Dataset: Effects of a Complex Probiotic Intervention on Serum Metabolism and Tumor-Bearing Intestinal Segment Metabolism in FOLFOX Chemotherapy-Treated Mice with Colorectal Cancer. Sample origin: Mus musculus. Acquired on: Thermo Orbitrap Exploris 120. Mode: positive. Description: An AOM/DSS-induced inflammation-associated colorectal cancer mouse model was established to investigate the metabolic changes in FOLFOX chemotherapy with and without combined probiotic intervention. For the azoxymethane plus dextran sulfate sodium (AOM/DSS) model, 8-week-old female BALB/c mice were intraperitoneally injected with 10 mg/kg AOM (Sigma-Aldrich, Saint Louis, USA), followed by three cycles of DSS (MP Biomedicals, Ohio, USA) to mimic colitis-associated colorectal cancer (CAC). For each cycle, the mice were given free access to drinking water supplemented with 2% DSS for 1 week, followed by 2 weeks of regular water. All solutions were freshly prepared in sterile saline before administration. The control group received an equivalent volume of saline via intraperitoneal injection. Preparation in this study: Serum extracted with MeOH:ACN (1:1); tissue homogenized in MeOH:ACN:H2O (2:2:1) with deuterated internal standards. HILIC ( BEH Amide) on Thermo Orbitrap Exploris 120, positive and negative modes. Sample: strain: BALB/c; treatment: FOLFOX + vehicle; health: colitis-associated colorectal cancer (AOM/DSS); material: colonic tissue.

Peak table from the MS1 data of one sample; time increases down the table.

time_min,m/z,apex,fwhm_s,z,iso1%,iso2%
1.22,409.123,2.7e5,3,-,-,-
1.23,139.050,1.3e6,8,-,-,-
1.23,137.032,1.2e6,3,-,-,-
1.23,137.003,1.0e6,5,-,-,-
1.23,137.060,8.0e5,5,-,-,-
1.23,567.142,2.4e5,5,-,-,-
1.23,438.379,2.2e5,61,-,-,-
1.24,137.055,2.5e6,5,-,-,-
1.24,119.035,1.8e6,9,-,-,-
1.24,137.034,1.3e6,9,-,-,-
1.24,404.142,5.7e5,5,1,20,-
1.24,139.046,5.1e5,9,-,-,-
1.24,110.035,4.5e5,9,-,-,-
1.24,114.061,4.3e5,7,-,-,-
1.24,183.101,2.4e5,7,-,-,-
1.25,1194.089,9.8e5,10,-,-,-
1.25,137.028,7.0e5,7,-,-,-
1.25,137.065,5.2e5,3,-,-,-
1.25,1190.095,5.1e5,10,-,-,-
1.25,248.124,3.0e5,5,-,-,-
1.25,128.143,3.0e5,5,-,-,-
1.32,180.032,1.1e6,3,-,-,-
1.32,363.216,5.9e5,3,-,-,-
1.33,741.098,5.5e5,3,-,-,-
1.33,731.999,4.9e5,3,-,-,-
1.33,739.101,4.5e5,3,-,-,-
1.34,331.205,1.5e6,3,1,18,-
1.34,420.241,7.5e5,6,-,-,-
1.34,754.398,5.1e5,3,-,-,-
1.34,258.108,4.0e5,3,-,-,-
1.34,343.295,3.4e5,7,-,-,-
1.34,156.984,2.5e5,22,-,-,-
1.34,402.231,2.3e5,7,-,-,-
1.35,482.421,1.4e6,7,1,32,-
1.35,279.170,1.2e6,4,-,-,-
1.35,162.066,9.2e5,26,-,-,-
1.35,674.319,9.1e5,5,1,38,-
1.35,110.071,6.5e5,28,-,-,-
1.35,128.143,6.1e5,7,-,-,-
1.35,690.292,4.5e5,4,1,38,-
